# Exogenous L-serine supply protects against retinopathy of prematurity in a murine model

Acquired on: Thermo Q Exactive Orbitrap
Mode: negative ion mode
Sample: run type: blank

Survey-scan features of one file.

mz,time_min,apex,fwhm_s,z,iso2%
83.037,0.80,1.7e4,46,-,-
132.029,0.80,1.6e4,63,-,-
83.043,0.80,1.1e4,13,-,-
245.078,0.80,9.8e3,12,-,-
160.069,0.82,3.0e4,130,-,-
209.057,0.82,1.6e4,14,-,-
145.039,0.82,1.5e4,39,-,-
201.096,0.82,1.5e4,25,-,-
244.094,0.82,1.4e4,8,-,-
313.174,0.82,1.4e4,25,-,-
258.098,0.82,1.3e4,30,-,-
158.058,0.84,1.4e4,5,-,-
165.065,0.84,1.2e4,10,-,-
280.131,0.84,1.1e4,7,-,-
217.835,0.86,8.8e3,14,-,-
94.963,0.89,2.2e4,26,-,-
221.862,0.89,1.6e4,17,-,-
235.073,0.89,1.6e4,82,-,-
291.110,0.89,1.4e4,22,-,-
93.019,0.89,1.4e4,28,-,-
221.029,0.89,1.3e4,8,-,-
201.041,0.89,1.2e4,14,-,-
190.097,0.89,9.8e3,9,-,-
145.082,0.91,8.1e3,12,-,-
235.952,0.93,1.5e4,11,-,-
309.152,0.93,1.4e4,9,-,-
195.904,0.93,1.1e4,22,-,-
120.043,0.95,2.9e4,137,-,-
203.075,0.95,2.7e4,79,-,-
268.094,0.95,2.4e4,119,-,-
294.110,0.95,2.3e4,7,-,-
257.239,0.95,2.2e4,127,-,-
214.091,0.95,2.1e4,73,-,-
271.094,0.95,2.1e4,18,-,-
226.092,0.95,2.0e4,156,-,-
203.067,0.95,1.9e4,56,-,-
103.029,0.95,1.9e4,62,-,-
107.060,0.95,1.8e4,63,-,-
281.115,0.95,1.8e4,38,-,-
172.087,0.95,1.3e4,26,-,-
213.052,0.95,1.2e4,12,-,-
217.091,0.97,1.9e4,38,-,-
143.047,0.97,1.3e4,13,-,-
258.110,0.97,1.1e4,20,-,-
273.110,0.99,1.7e4,47,-,-
137.026,0.99,7.9e3,14,-,-
282.110,1.04,2.8e4,49,-,-
156.030,1.04,1.7e4,103,-,-
305.126,1.04,1.7e4,34,-,-
150.996,1.04,1.4e4,56,-,-
192.088,1.06,3.1e4,41,-,-
174.041,1.06,3.1e4,129,-,-
152.081,1.06,2.9e4,27,-,-
218.067,1.06,2.7e4,139,-,-
185.057,1.06,2.7e4,22,-,-
126.066,1.06,2.0e4,74,-,-
83.010,1.06,1.8e4,39,-,-
85.039,1.06,1.7e4,164,-,-
129.044,1.08,3.1e4,27,-,-
240.099,1.08,3.1e4,56,-,-
222.077,1.08,3.0e4,8,-,-
137.071,1.08,2.8e4,50,-,-
212.056,1.08,2.7e4,10,-,-
226.109,1.08,2.7e4,58,-,-
206.067,1.08,2.7e4,50,-,-
215.104,1.08,2.6e4,114,-,-
217.072,1.08,2.6e4,25,-,-
190.061,1.08,2.6e4,8,-,-
296.125,1.08,2.5e4,16,-,-
244.083,1.08,2.3e4,21,-,-
253.120,1.08,2.2e4,69,-,-
254.104,1.08,2.2e4,48,-,-
202.108,1.08,2.2e4,65,-,-
230.067,1.08,2.2e4,24,-,-
239.067,1.08,2.1e4,52,-,-
244.119,1.08,2.1e4,64,-,-
236.093,1.08,2.0e4,70,-,-
209.057,1.08,2.0e4,9,-,-
153.065,1.08,2.0e4,37,-,-
83.038,1.08,1.9e4,28,-,-
259.094,1.08,1.9e4,47,-,-
238.072,1.08,1.9e4,52,-,-
245.115,1.08,1.9e4,52,-,-
280.094,1.08,1.8e4,55,-,-
228.099,1.08,1.7e4,121,-,-
204.051,1.08,1.7e4,12,-,-
271.130,1.08,1.6e4,16,-,-
252.088,1.08,1.6e4,22,-,-
168.040,1.08,1.4e4,5,-,-
157.317,1.08,1.3e4,49,-,-
220.083,1.10,3.1e4,128,-,-
215.067,1.10,3.0e4,108,-,-
267.099,1.10,2.9e4,58,-,-
227.067,1.10,2.8e4,45,-,-
270.110,1.10,2.8e4,10,-,-
97.003,1.10,2.4e4,20,-,-
84.715,1.10,2.2e4,62,-,-
246.098,1.10,2.2e4,25,-,-
234.098,1.10,2.2e4,79,-,-
256.094,1.10,2.2e4,142,-,-
99.055,1.10,1.9e4,39,-,-
69.919,1.10,1.7e4,22,-,-
143.081,1.10,1.6e4,34,-,-
153.077,1.10,1.5e4,14,-,-
180.040,1.10,1.5e4,10,-,-
231.088,1.10,1.3e4,48,-,-
94.003,1.13,2.7e4,35,-,-
102.009,1.13,1.5e4,12,-,-
100.683,1.13,1.5e4,29,-,-
260.114,1.13,1.4e4,20,-,-
153.029,1.13,1.4e4,14,-,-
115.579,1.13,1.4e4,40,-,-
78.386,1.15,2.1e4,28,-,-
221.865,1.15,1.8e4,21,-,-
313.174,1.15,1.5e4,64,-,-
78.355,1.15,1.3e4,60,-,-
187.220,1.15,1.2e4,67,-,-
72.008,1.15,1.1e4,10,-,-
96.044,1.19,2.7e4,45,-,-
249.088,1.19,2.5e4,89,-,-
254.115,1.19,2.1e4,50,-,-
147.074,1.19,2.0e4,66,-,-
221.103,1.19,1.9e4,67,-,-
109.060,1.19,1.6e4,28,-,-
126.055,1.19,1.5e4,8,-,-
201.096,1.19,1.4e4,7,-,-
257.078,1.19,1.4e4,13,-,-
166.097,1.19,1.4e4,73,-,-
132.083,1.19,1.4e4,41,-,-
188.082,1.21,3.0e4,78,-,-
186.066,1.21,2.5e4,37,-,-
199.098,1.21,2.5e4,126,-,-
105.032,1.21,1.9e4,58,-,-
188.064,1.21,1.4e4,77,-,-
574.923,1.21,1.3e4,7,-,-
233.103,1.21,1.2e4,10,-,-
285.110,1.21,1.2e4,20,-,-
115.938,1.21,1.1e4,9,-,-
109.003,1.21,1.1e4,6,-,-
165.065,1.23,1.0e4,14,-,-
103.039,1.26,1.2e4,46,-,-
256.960,1.26,1.2e4,39,-,-
178.097,1.28,1.8e4,41,-,-
209.082,1.28,1.7e4,21,-,-
323.168,1.28,1.6e4,24,-,-
215.056,1.28,1.5e4,5,-,-
162.085,1.28,1.3e4,8,-,-
107.056,1.30,2.8e4,7,-,-
120.031,1.30,1.3e4,20,-,-
254.220,1.30,9.8e3,12,-,-
91.012,1.32,2.0e4,12,-,-
271.094,1.32,1.8e4,96,-,-
82.953,1.32,1.7e4,5,-,-
258.099,1.32,1.7e4,54,-,-
93.019,1.32,1.6e4,19,-,-
143.047,1.32,1.6e4,23,-,-
462.314,1.32,1.5e4,123,-,-
284.126,1.32,1.5e4,32,-,-
183.030,1.32,1.5e4,44,-,-
140.024,1.32,1.5e4,13,-,-
211.061,1.32,1.5e4,27,-,-
291.110,1.32,1.3e4,19,-,-
91.013,1.32,1.1e4,23,-,-
141.029,1.32,1.0e4,16,-,-
574.952,1.35,1.3e4,7,-,-
241.119,1.37,2.4e4,11,-,-
227.093,1.37,2.1e4,25,-,-
129.032,1.37,1.3e4,8,-,-
163.050,1.37,1.3e4,22,-,-
157.316,1.37,1.1e4,17,-,-
254.078,1.37,1.1e4,8,-,-
253.083,1.39,3.0e4,54,-,-
160.087,1.39,2.2e4,169,-,-
250.084,1.39,2.1e4,33,-,-
216.051,1.39,2.0e4,18,-,-
96.984,1.39,1.9e4,29,-,-
88.491,1.39,1.9e4,38,-,-
125.054,1.39,1.8e4,110,-,-
279.110,1.39,1.8e4,38,-,-
233.923,1.39,1.4e4,15,-,-
629.258,1.39,1.4e4,110,-,-
146.048,1.39,1.3e4,11,-,-
94.963,1.39,1.3e4,15,-,-
244.094,1.39,1.3e4,11,-,-
277.001,1.39,1.3e4,12,-,-
906.137,1.39,1.2e4,22,-,-
132.083,1.39,1.0e4,27,-,-
134.046,1.41,3.0e4,28,-,-
255.305,1.41,9.1e3,31,-,-
207.011,1.43,2.2e4,42,-,-
311.294,1.43,2.1e4,67,-,-
134.972,1.43,1.8e4,7,-,-
233.983,1.43,1.7e4,23,-,-
396.864,1.43,1.5e4,49,-,-
158.058,1.43,1.4e4,61,-,-
283.349,1.43,8.9e3,7,-,-
235.952,1.45,1.2e4,8,-,-
353.963,1.55,9.8e3,11,-,-
154.040,1.55,9.8e3,12,-,-
254.220,1.55,9.5e3,11,-,-
